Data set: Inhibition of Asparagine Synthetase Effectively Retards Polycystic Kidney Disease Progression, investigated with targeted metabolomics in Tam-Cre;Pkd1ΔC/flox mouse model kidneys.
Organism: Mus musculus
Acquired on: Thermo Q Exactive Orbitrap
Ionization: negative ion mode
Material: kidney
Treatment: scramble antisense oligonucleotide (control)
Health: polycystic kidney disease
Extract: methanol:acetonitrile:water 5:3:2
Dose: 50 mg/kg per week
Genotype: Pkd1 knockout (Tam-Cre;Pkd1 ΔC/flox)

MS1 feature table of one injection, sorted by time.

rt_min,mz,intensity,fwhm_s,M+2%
3.15,229.072,8.7e4,6,-
3.15,342.173,8.3e4,5,-
3.15,585.361,6.5e4,2,-
3.15,389.285,8.5e4,10,-
3.16,797.534,1.4e5,6,-
3.16,417.322,1.4e5,2,-
3.16,241.108,8.5e4,5,-
3.16,135.042,7.5e4,3,-
3.16,461.349,1.0e5,5,-
3.16,742.539,6.1e4,3,-
3.17,819.594,9.3e4,7,-
3.17,297.244,7.5e4,4,-
3.17,589.337,7.0e4,3,-
3.17,403.306,7.0e4,2,-
3.17,513.365,6.8e4,3,-
3.17,303.109,6.7e4,2,-
3.17,78.919,5.1e5,25,-
3.17,473.385,4.3e5,32,-
3.17,106.041,4.3e5,1,-
3.17,389.292,2.8e5,11,-
3.17,97.328,1.1e5,2,-
3.17,451.291,1.1e5,8,-
3.17,536.406,1.0e5,3,-
3.17,158.944,8.7e4,4,-
3.18,367.270,1.4e5,2,-
3.18,146.912,1.4e5,2,-
3.18,637.560,1.1e5,2,-
3.18,638.563,7.7e4,2,-
3.18,558.402,7.4e4,3,-
3.18,397.254,6.6e4,10,-
3.18,84.009,6.5e4,8,-
3.18,174.049,6.2e4,3,-
3.18,851.563,6.5e4,4,-
3.19,117.932,2.0e5,5,-
3.19,136.863,8.9e4,4,-
3.19,99.926,5.8e5,3,-
3.19,901.508,1.1e5,9,-
3.19,157.087,9.8e4,2,-
3.20,83.025,2.5e5,3,-
3.20,500.720,7.0e4,5,-
3.20,271.119,6.4e4,17,-
3.20,174.934,6.3e4,4,-
3.20,169.051,6.9e4,6,-
3.20,327.180,6.2e4,15,-
3.20,535.413,2.0e5,8,-
3.20,827.563,6.3e4,6,-
3.21,241.072,9.1e4,2,-
3.21,798.537,6.8e4,6,-
3.21,459.351,7.5e4,14,-
3.21,171.066,6.2e4,11,-
3.22,355.285,1.0e5,2,-
3.22,80.917,5.0e5,13,-
3.22,846.615,1.0e5,2,-
3.22,460.283,8.6e4,8,-
3.22,645.130,6.9e4,2,-
3.22,878.591,6.8e4,9,-
3.23,83.025,3.9e5,1,-
3.23,313.079,1.7e5,2,-
3.23,199.007,1.0e5,5,-
3.23,452.278,9.5e4,6,-
3.23,669.458,6.8e4,2,-
3.23,589.336,6.3e4,2,-
3.23,647.128,6.1e4,1,-
3.23,159.030,6.1e4,3,-
3.23,474.388,1.5e5,8,-
3.23,97.328,1.1e5,5,-
3.23,389.331,1.1e5,13,-
3.23,168.989,9.1e4,3,-
3.23,695.466,8.8e4,5,-
3.23,243.124,7.1e4,2,-
3.23,199.170,6.2e4,3,-
3.24,306.196,1.2e5,6,-
3.24,166.994,2.0e5,33,-
3.24,365.237,7.2e4,2,-
3.24,599.544,4.6e5,3,-
3.24,898.490,1.1e5,5,-
3.24,97.066,1.0e5,5,-
3.24,266.151,7.4e4,8,-
3.24,461.349,6.6e4,8,-
3.24,538.377,6.2e4,4,-
3.24,199.851,6.2e4,6,-
3.25,129.019,1.5e5,3,-
3.25,99.926,6.3e5,2,-
3.25,201.957,4.1e5,18,-
3.25,134.897,1.0e5,6,-
3.25,521.387,9.7e4,7,-
3.25,344.175,8.6e4,8,-
3.25,234.976,6.6e4,4,-
3.26,433.333,1.1e5,2,-
3.26,805.578,8.3e4,12,-
3.26,185.118,7.0e4,27,-
3.26,766.539,6.8e4,3,-
3.26,99.045,6.1e4,3,-
3.26,487.708,9.0e4,3,-
3.27,273.134,7.8e4,3,-
3.27,115.950,7.1e4,3,-
3.27,899.493,6.7e4,8,-
3.27,117.933,1.8e5,2,-
3.27,395.275,1.6e5,2,-
3.27,573.310,9.2e4,5,-
3.27,551.363,8.6e4,8,-
3.27,501.221,7.0e4,7,-
3.28,214.859,4.5e5,79,-
3.28,783.501,8.3e4,4,-
3.28,392.317,9.3e4,2,-
3.28,287.114,7.1e4,3,-
3.28,795.532,6.6e4,2,-
3.29,393.278,5.0e5,2,-
3.29,403.306,3.0e5,3,-
3.29,180.034,2.9e5,21,-
3.29,99.926,6.2e5,2,-
3.29,83.025,4.7e5,1,-
3.29,134.897,9.1e4,3,-
3.29,85.030,7.5e4,4,-
3.29,721.503,7.5e4,4,-
3.29,203.056,6.2e4,6,-
3.29,185.082,8.4e4,4,-
3.29,114.020,7.5e4,7,-
3.29,375.309,7.3e4,2,-
3.30,513.355,8.1e4,5,-
3.30,826.560,1.4e5,4,-
3.30,117.926,1.3e5,10,-
3.30,158.935,9.3e4,17,-
3.30,309.174,7.4e4,7,-
3.31,160.937,4.4e5,12,-
3.32,599.544,5.7e5,2,-
3.32,513.365,7.1e4,5,-
3.32,273.075,6.5e4,8,-
3.32,146.035,6.3e4,21,-
3.32,431.356,1.1e5,2,-
3.32,818.548,8.2e4,6,-
3.32,261.985,7.0e4,4,-
3.32,159.030,6.3e4,19,-
3.33,126.965,5.7e5,44,-
3.33,99.926,5.4e5,2,-
3.33,117.932,1.6e5,3,-
3.33,365.237,1.0e5,2,-
3.33,201.113,6.1e4,6,-
3.33,223.118,9.0e4,2,-
3.33,175.061,7.0e4,7,-
3.33,65.015,7.5e4,2,-
3.34,342.173,1.4e5,5,-
3.34,158.935,1.0e5,4,-
3.34,766.538,6.7e4,4,-
3.34,99.926,5.5e5,2,-
3.34,342.247,1.2e5,8,-
3.34,71.014,6.7e4,2,-
3.35,120.032,2.1e5,13,-
3.35,78.919,4.7e5,9,-
3.35,158.943,9.7e4,4,-
3.35,355.285,8.1e4,4,-
3.35,899.494,7.4e4,8,-
3.35,538.377,7.1e4,3,-
3.36,84.009,7.3e4,4,-
3.36,612.385,6.7e4,4,-
3.37,83.025,5.5e5,2,-
3.38,295.264,1.6e5,4,-
3.38,366.217,1.1e5,6,-
3.38,134.897,1.1e5,2,-
3.38,234.976,8.6e4,2,-
3.38,389.330,6.6e4,2,-
3.38,137.987,1.0e5,1,-
3.38,227.202,7.6e4,16,-
3.38,227.015,6.9e4,7,-
3.38,904.527,6.5e4,3,-
3.38,97.328,7.9e4,2,-
3.39,146.912,1.5e5,1,-
3.39,215.859,8.9e4,4,-
3.40,580.361,6.1e4,4,-
3.40,403.289,8.2e4,20,-
3.40,615.360,6.3e4,3,-
3.41,99.926,6.8e5,2,-
3.41,155.002,4.0e5,53,-
3.41,670.300,7.1e4,11,-
3.41,100.926,9.7e4,7,-
3.41,241.108,7.4e4,5,-
3.41,133.992,6.3e4,5,-
3.42,389.296,1.1e5,5,-
3.42,287.114,8.4e4,3,-
3.42,117.932,2.4e5,5,-
3.42,389.293,1.9e5,9,-
3.42,392.317,9.8e4,6,-
3.42,344.175,7.9e4,5,-
3.42,97.328,7.7e4,2,-
3.42,155.071,6.5e4,7,-
3.42,401.141,6.1e4,9,-
3.42,156.945,7.2e5,48,-
3.42,533.352,2.5e5,15,-
3.42,365.164,2.2e5,28,-
3.42,793.535,1.5e5,9,-
3.42,127.001,9.9e4,7,-
3.42,158.935,9.1e4,8,-
3.42,397.254,7.5e4,5,-
3.42,821.566,7.2e4,11,-
3.42,551.363,6.8e4,8,-
3.43,367.215,1.3e5,7,-
3.43,371.138,9.5e4,16,-
3.43,222.121,9.4e4,4,-
3.43,521.397,8.2e4,8,-
3.43,367.222,6.9e4,5,-
3.43,169.051,6.6e4,5,-
3.43,242.176,6.5e4,14,-
3.43,434.047,7.1e4,1,-
3.43,241.075,6.6e4,1,-
3.44,106.041,5.1e5,1,-
3.44,83.025,4.3e5,1,-
3.44,614.358,1.3e5,10,-
3.44,521.387,7.8e4,4,-
3.44,203.056,6.6e4,9,-
3.45,141.017,2.6e5,16,-
3.45,158.943,9.0e4,2,-
3.45,869.610,8.6e4,26,-
3.45,275.054,5.2e5,23,-
3.45,587.339,3.2e5,12,-
3.45,194.049,8.5e4,8,-
3.45,97.328,6.8e4,2,-
3.45,539.326,6.6e4,2,-
3.46,83.169,8.4e4,4,-
3.46,443.141,7.0e4,4,-
3.46,199.007,8.1e4,16,-
3.47,99.926,5.9e5,3,-
3.47,468.290,7.0e4,13,-
3.47,383.175,7.1e4,9,-
3.47,591.321,1.1e5,8,-
3.47,158.943,1.0e5,6,-
3.47,171.048,9.8e4,6,-
3.47,295.264,8.5e4,2,-
3.47,461.349,6.7e4,7,-
3.47,241.108,6.2e4,10,-
3.48,80.917,5.0e5,16,-
3.48,207.106,2.1e5,9,-
3.48,115.921,1.2e5,5,-
3.48,423.384,8.6e4,2,-
3.48,116.963,7.3e4,2,-
3.48,276.054,6.6e4,12,-
3.48,300.098,6.4e4,3,-
3.48,590.338,6.3e4,4,-
3.48,132.900,4.9e5,3,-
3.48,137.892,3.3e5,13,-
3.48,669.298,1.5e5,7,-
3.48,237.099,1.3e5,10,-
3.48,158.935,1.2e5,1,-
3.48,116.896,7.6e4,6,-
3.48,97.328,7.2e4,4,-
3.48,580.361,7.1e4,6,-
3.48,116.893,6.4e4,10,-
3.49,721.503,4.8e5,9,-
3.49,677.549,2.2e5,8,-
3.49,611.384,1.5e5,14,-
3.49,704.569,8.2e4,3,-
3.49,840.532,7.3e4,4,-
3.49,866.587,6.9e4,1,-
3.49,847.443,3.6e5,6,19
3.49,467.287,2.8e5,15,-
3.49,419.151,2.4e5,13,-
3.49,588.341,1.4e5,2,-
3.49,513.355,1.0e5,5,-
3.49,367.272,7.0e4,5,-
3.49,85.030,6.2e4,18,-
3.49,309.174,6.1e4,9,-
3.50,429.213,6.8e5,1,-
3.50,83.058,3.9e5,7,-
3.50,369.301,3.8e5,2,-
3.50,485.271,3.1e5,22,-
3.50,160.943,1.8e5,38,-
3.50,343.886,1.6e5,3,-
3.50,589.336,1.6e5,10,-
3.50,573.310,1.4e5,2,-
3.50,83.169,1.3e5,5,-
3.50,446.170,1.2e5,10,-
3.50,366.217,1.1e5,7,-
3.50,138.890,1.1e5,14,-
3.50,345.883,9.2e4,5,-
3.50,547.422,9.0e4,7,-
3.50,525.201,8.5e4,9,-
3.50,592.323,7.9e4,6,-
3.50,570.331,7.5e4,6,-
3.50,521.387,7.2e4,4,-
3.50,313.165,7.0e4,9,-
3.50,426.188,6.5e4,8,-
3.50,500.720,8.8e4,5,-
3.51,299.099,4.2e5,36,-
3.51,366.222,3.4e5,10,-
3.51,277.051,2.3e5,15,-
3.51,421.148,1.2e5,11,-
3.51,307.194,9.8e4,16,-
3.51,240.081,8.6e4,5,-
3.51,677.448,8.0e4,2,-
3.51,596.348,7.7e4,5,-
3.51,370.304,7.0e4,3,-
3.52,478.294,6.4e4,11,-
3.52,297.120,7.4e4,6,-
3.52,829.579,6.1e4,8,-
3.53,536.406,8.5e4,9,-
3.53,293.179,7.6e4,8,-
3.53,97.328,6.5e4,3,-
3.53,185.046,6.8e4,6,-
3.54,653.459,1.0e5,2,-
3.54,155.866,8.6e4,4,-
3.54,585.360,8.4e4,15,-
3.54,571.326,7.2e4,9,-
3.55,121.030,1.3e5,1,-
3.55,175.061,6.9e4,8,-
3.56,99.926,7.3e5,4,-
3.56,389.292,1.8e5,13,-
3.56,158.935,1.4e5,4,-
3.56,258.864,6.3e4,8,-
3.56,425.185,2.6e5,21,-
3.56,654.462,7.7e4,4,-
3.56,461.349,6.5e4,1,-
3.57,83.025,6.4e5,1,-
3.57,175.080,6.3e4,11,-
3.57,116.952,9.3e4,5,-
3.57,116.893,7.6e4,11,-
3.57,98.025,6.9e4,3,-
3.57,407.265,6.6e4,4,-
3.58,112.955,9.7e4,5,-
3.58,161.046,8.3e4,4,-
3.58,325.311,8.0e4,4,-
3.58,116.905,6.6e4,8,-
3.59,116.938,1.6e5,4,-
3.59,389.325,1.3e5,5,-
3.59,201.957,4.4e5,5,-
3.59,207.106,1.7e5,4,-
3.59,116.895,6.0e4,6,-
3.60,99.926,6.9e5,2,-
3.60,87.009,3.7e5,10,-
3.60,521.387,6.6e4,2,-
3.60,134.897,1.0e5,2,-
3.61,156.945,6.9e5,3,-
3.61,393.296,1.6e5,5,-
3.62,773.534,6.9e5,11,-
3.62,129.019,1.1e5,8,-
3.62,287.994,9.9e4,9,-
3.62,679.546,9.6e4,4,-
3.62,113.061,7.4e4,4,-
3.62,904.528,7.2e4,2,-
3.62,134.897,1.1e5,2,-
3.62,136.863,9.8e4,2,-
3.62,100.926,9.2e4,8,-
3.62,347.094,8.8e4,6,-
3.62,345.883,7.7e4,3,-
3.62,573.311,6.6e4,2,-
3.63,99.926,5.8e5,1,-
3.63,570.466,7.0e4,7,-
3.64,395.293,8.3e4,9,-
3.64,115.950,8.2e4,14,-
3.64,512.362,5.7e5,35,-
3.64,106.041,5.3e5,1,-
3.64,876.500,1.8e5,3,-
3.64,775.541,1.6e5,4,-
3.64,401.141,1.2e5,3,-
3.64,342.173,1.2e5,10,-
3.64,766.503,9.9e4,6,-
3.64,899.493,9.4e4,6,-
3.64,200.986,9.3e4,5,-
3.64,525.202,6.8e4,4,-
3.65,114.949,4.2e5,41,-
3.65,241.072,1.2e5,6,-
3.65,70.816,1.0e5,2,-
3.65,383.190,7.8e4,4,-
3.65,345.168,7.5e4,10,-
3.65,759.509,7.1e4,6,-
3.65,99.926,6.4e5,2,-
3.65,161.914,2.8e5,4,-
3.65,571.326,8.5e4,4,-
3.65,441.263,6.7e4,5,-
3.65,757.657,4.6e5,4,17
3.65,590.472,2.0e5,5,-
3.65,523.349,1.8e5,4,-
3.65,443.242,1.4e5,5,-
3.65,68.174,1.1e5,4,-
3.65,80.975,9.8e4,3,-
3.66,78.919,5.2e5,25,-
3.66,567.536,5.1e5,3,14
3.66,100.926,9.7e4,4,-
3.66,134.897,9.6e4,3,-
3.66,185.046,7.8e4,7,-
3.66,329.270,4.3e5,4,-
3.66,319.241,3.7e5,4,-
3.66,321.238,1.5e5,4,-
3.66,169.051,8.4e4,5,-
3.66,679.547,7.6e4,4,-
3.66,641.591,6.9e4,4,-
3.66,589.336,6.9e4,5,-
3.67,589.469,5.2e5,4,-
3.67,159.030,8.9e4,8,-
3.67,158.935,9.9e4,2,-
3.67,513.366,8.9e4,4,-
3.67,258.864,7.9e4,1,-
3.68,569.329,1.5e5,6,-
3.68,320.244,1.1e5,4,-
3.68,380.256,2.0e5,4,-
3.68,174.934,1.1e5,11,-
3.68,154.966,9.4e4,7,-
3.69,99.926,5.1e5,3,-
3.69,222.125,1.6e5,12,-
3.69,132.923,1.3e5,25,-
3.69,136.863,1.2e5,5,-
3.69,678.553,1.1e5,9,-
